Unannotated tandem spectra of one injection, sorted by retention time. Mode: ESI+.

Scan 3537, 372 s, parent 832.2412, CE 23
strong (>30%): 355.0704 184.0733
medium (5-30%): 299.0617 239.0943 415.0374 221.0847 281.0517 503.1073 429.0885 359.0302 213.2520 497.2928 558.8502 372.1411

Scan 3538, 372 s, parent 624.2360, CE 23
strong (>30%): 87.2699 346.4456 212.4387 399.6394 153.7005 79.7462 159.9406 89.2174 217.7662 79.0449

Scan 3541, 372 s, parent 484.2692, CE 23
strong (>30%): 484.2750
medium (5-30%): 467.3587 58.0108 209.1175 53.9405

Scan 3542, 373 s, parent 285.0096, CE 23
strong (>30%): 284.2946 285.2982
weak (<5%): 285.2211

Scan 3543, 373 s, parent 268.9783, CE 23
strong (>30%): 268.9789 71.0159 216.1643 85.1148 106.0008

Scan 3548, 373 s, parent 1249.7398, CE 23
strong (>30%): 1249.7383

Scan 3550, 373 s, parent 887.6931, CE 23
strong (>30%): 603.4109
medium (5-30%): 491.2849 133.0860 221.1384 726.3320 184.0739 870.6719 579.0464 441.4893

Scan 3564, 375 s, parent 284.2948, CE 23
strong (>30%): 284.2947

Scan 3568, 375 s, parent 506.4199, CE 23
strong (>30%): 68.9481 503.4181 234.9187 140.9842 135.1621 152.9859 238.1390

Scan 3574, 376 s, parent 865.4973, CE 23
strong (>30%): 865.4954
weak (<5%): 184.0731 509.2035 356.7406 235.9151 495.7216 481.2283 440.3492 446.0645 425.6673 527.2117 134.9341

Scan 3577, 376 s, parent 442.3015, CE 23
strong (>30%): 442.3007
weak (<5%): 313.1007 97.9561 173.8878 57.9844

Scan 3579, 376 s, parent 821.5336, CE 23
strong (>30%): 339.2895 483.2490 184.0732 459.2489 385.2751
medium (5-30%): 821.5300 104.1071 485.2478 405.7175 307.1369 787.9286 141.9763

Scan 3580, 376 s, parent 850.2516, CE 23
strong (>30%): 355.0704 184.0733 429.0893 302.1368
medium (5-30%): 371.1022 104.1069 281.0510 359.0275 299.0604 168.7990 430.2533 99.1368 360.7919 549.1460

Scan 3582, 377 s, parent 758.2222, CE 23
strong (>30%): 299.0616 503.1070 429.0883 415.0367 355.0698 184.0731 359.0282
medium (5-30%): 281.0508 617.5142 239.0945 433.2325 341.0183 445.2337 221.0845

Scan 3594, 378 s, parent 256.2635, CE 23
strong (>30%): 256.2633

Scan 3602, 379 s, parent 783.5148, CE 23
strong (>30%): 459.2477 445.2323 184.0733 783.5160
medium (5-30%): 339.2891 325.2735 120.9662

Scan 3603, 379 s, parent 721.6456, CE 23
strong (>30%): 721.6448
medium (5-30%): 184.0733
weak (<5%): 380.3170 467.3605 183.0626 185.0767

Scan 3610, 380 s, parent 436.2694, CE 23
strong (>30%): 354.3333 145.0518 305.1078 306.1154 160.0513

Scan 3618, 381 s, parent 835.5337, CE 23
strong (>30%): 575.5015 184.0735
medium (5-30%): 355.0707 286.1419 302.1375 357.0705 358.0691 835.5286 787.8506 151.9025 130.0587 683.5436 356.0708 287.2707

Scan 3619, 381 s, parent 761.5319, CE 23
strong (>30%): 184.0733
medium (5-30%): 300.0632 299.0624 301.0598 505.1069 430.0906 357.0665 432.0874 417.0350 239.0946 431.0869 506.1086 283.0492 620.5333

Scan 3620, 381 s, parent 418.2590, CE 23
strong (>30%): 244.8467 59.0712 179.8416 118.9590 102.9081 352.4081 139.8690

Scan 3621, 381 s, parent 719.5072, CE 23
strong (>30%): 183.0628 184.0733
medium (5-30%): 719.5151 214.0818
weak (<5%): 377.1566 143.0034 561.3671 339.8116 159.0948

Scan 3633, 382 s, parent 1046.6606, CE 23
strong (>30%): 1046.6597
weak (<5%): 884.6044

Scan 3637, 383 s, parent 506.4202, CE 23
strong (>30%): 108.9808 76.0958 344.8789 269.1545 66.9781 56.9566

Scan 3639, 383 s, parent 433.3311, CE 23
strong (>30%): 377.1875 359.7486 218.0420 338.2316 153.1826 140.0597 392.0557

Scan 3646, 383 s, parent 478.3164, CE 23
strong (>30%): 85.8886 60.9175 272.7297 51.9498

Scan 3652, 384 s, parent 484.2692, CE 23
strong (>30%): 484.2745
medium (5-30%): 133.0858 467.3578 89.0597 353.0610 151.9539 64.9539 219.7600 409.4816 73.8939 161.1105 324.7696

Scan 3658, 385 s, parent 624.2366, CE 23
strong (>30%): 129.1503 239.0943 622.5059 148.0629

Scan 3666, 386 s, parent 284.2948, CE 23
strong (>30%): 284.2946
weak (<5%): 284.1258

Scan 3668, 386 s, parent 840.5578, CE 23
strong (>30%): 184.0732
medium (5-30%): 781.5154 154.0088

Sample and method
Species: Homo sapiens
MS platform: Thermo Orbitrap Exploris 240
Preparation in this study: Cells washed with PBS, scraped in cold 50% methanol, lipids extracted twice with chloroform, dried, resuspended in methanol:chloroform:isopropanol 1:1:1; reverse-phase C18 UHPLC, Orbitrap Exploris 240, positive mode, full scan with dd-MS2.
Time: 24 hours post infection
Material: cultured fibroblast cells
Treatment: mock infection
Strain: HFF-hTERT fibroblasts
Sample: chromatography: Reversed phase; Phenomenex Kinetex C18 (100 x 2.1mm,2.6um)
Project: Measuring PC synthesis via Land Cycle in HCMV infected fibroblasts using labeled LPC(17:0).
